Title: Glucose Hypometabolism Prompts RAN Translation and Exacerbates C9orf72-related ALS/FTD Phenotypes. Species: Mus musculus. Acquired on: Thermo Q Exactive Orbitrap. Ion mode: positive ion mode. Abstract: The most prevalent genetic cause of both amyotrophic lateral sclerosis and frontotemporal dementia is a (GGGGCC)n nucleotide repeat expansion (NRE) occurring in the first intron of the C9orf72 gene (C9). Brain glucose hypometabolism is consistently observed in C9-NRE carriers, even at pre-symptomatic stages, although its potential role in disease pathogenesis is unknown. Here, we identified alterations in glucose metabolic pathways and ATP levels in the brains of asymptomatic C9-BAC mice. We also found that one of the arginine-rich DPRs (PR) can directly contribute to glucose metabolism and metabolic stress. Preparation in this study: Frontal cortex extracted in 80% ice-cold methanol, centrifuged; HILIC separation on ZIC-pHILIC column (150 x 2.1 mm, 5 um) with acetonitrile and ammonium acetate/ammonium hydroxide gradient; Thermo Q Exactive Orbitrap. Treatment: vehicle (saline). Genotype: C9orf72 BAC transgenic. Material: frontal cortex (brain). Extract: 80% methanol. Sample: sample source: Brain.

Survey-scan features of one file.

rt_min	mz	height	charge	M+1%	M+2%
9.45	184.073	2.8e5	-	-	-
9.45	316.162	1.4e5	-	-	-
9.45	101.071	1.1e5	-	-	-
9.47	132.109	3.1e5	-	-	-
9.47	284.105	2.1e5	-	-	-
9.47	777.348	1.6e5	-	-	-
9.47	124.999	1.3e5	-	-	-
9.49	259.106	3.5e5	-	-	-
9.49	132.035	3.0e5	-	-	-
9.49	249.155	2.6e5	-	-	-
9.49	132.114	2.5e5	-	-	-
9.49	673.297	2.4e5	-	-	-
9.49	87.078	2.2e5	-	-	-
9.49	493.151	1.3e5	-	-	-
9.51	132.042	2.0e5	-	-	-
9.53	782.384	2.0e5	-	-	-
9.53	417.199	1.7e5	-	-	-
9.53	230.044	6.6e4	-	-	-
9.55	191.102	1.4e5	-	-	-
9.57	72.055	3.3e5	-	-	-
9.57	177.074	8.9e4	-	-	-
9.59	87.055	5.9e4	-	-	-
9.61	115.050	4.0e5	-	-	-
9.61	809.402	3.7e5	1	23	-
9.61	87.078	3.4e5	-	-	-
9.61	102.127	1.6e5	-	-	-
9.63	132.036	3.4e5	-	-	-
9.63	863.945	7.5e4	-	-	-
9.65	128.143	2.2e5	-	-	-
9.65	263.164	2.2e5	-	-	-
9.65	918.488	1.7e5	-	-	-
9.65	271.070	1.6e5	-	-	-
9.65	798.410	1.6e5	-	-	-
9.69	72.055	3.2e5	-	-	-
9.69	255.144	2.6e5	-	-	-
9.69	115.063	1.8e5	-	-	-
9.71	362.167	1.4e5	-	-	-
9.73	163.070	9.4e4	-	-	-
9.75	260.134	3.8e5	-	-	-
9.75	126.054	2.6e5	-	-	-
9.75	225.071	4.6e4	-	-	-
9.75	91.052	4.2e4	-	-	-
9.77	186.105	3.0e5	-	-	-
9.77	245.134	1.1e5	-	-	-
9.79	127.061	1.1e5	-	-	-
9.79	72.081	4.5e4	-	-	-
9.79	383.145	4.5e4	-	-	-
9.82	252.077	2.0e5	-	-	-
9.82	162.112	1.6e5	-	-	-
9.82	126.127	1.3e5	-	-	-
9.84	124.039	8.3e4	-	-	-
9.86	74.060	2.7e5	-	-	-
9.86	126.103	2.3e5	-	-	-
9.86	176.040	2.2e5	-	-	-
9.86	164.029	1.9e5	-	-	-
9.86	133.060	1.5e5	-	-	-
9.86	132.037	1.3e5	-	-	-
9.86	132.110	1.2e5	-	-	-
9.86	166.097	9.3e4	-	-	-
9.86	105.110	9.1e4	-	-	-
9.86	307.109	8.1e4	-	-	-
9.88	277.161	2.0e5	-	-	-
9.88	195.122	1.1e5	-	-	-
9.88	82.048	4.9e4	-	-	-
9.90	210.053	1.9e5	-	-	-
9.90	129.102	6.0e4	-	-	-
9.92	189.123	4.0e5	-	-	-
9.92	206.077	2.2e5	-	-	-
9.92	96.044	9.3e4	-	-	-
9.92	536.163	8.1e4	-	-	-
9.92	120.055	6.0e4	-	-	-
9.94	178.058	2.3e5	-	-	-
9.94	234.076	1.7e5	-	-	-
9.94	389.344	6.7e4	-	-	-
9.94	124.075	6.0e4	-	-	-
9.94	104.992	2.3e4	-	-	-
9.96	236.112	1.6e5	-	-	-
9.96	200.040	9.6e4	-	-	-
9.96	167.081	7.6e4	-	-	-
9.96	172.115	7.2e4	-	-	-
9.96	182.031	7.2e4	-	-	-
9.96	120.080	6.0e4	-	-	-
9.96	179.063	5.7e4	-	-	-
9.98	86.060	2.2e5	-	-	-
9.98	235.024	8.0e4	-	-	-
9.98	140.001	7.4e4	-	-	-
9.98	169.079	7.0e4	-	-	-
9.98	246.180	6.6e4	-	-	-
9.98	186.185	6.4e4	-	-	-
9.98	370.195	5.0e4	-	-	-
9.98	239.138	5.0e4	-	-	-
9.98	112.075	4.9e4	-	-	-
9.98	290.268	4.3e4	-	-	-
9.98	610.181	3.5e4	-	-	-
10.00	269.038	2.7e5	-	-	-
10.00	110.027	2.4e5	-	-	-
10.00	176.091	1.2e5	-	-	-
10.00	291.020	1.2e5	-	-	-
10.00	159.112	9.1e4	-	-	-
10.00	322.105	7.7e4	-	-	-
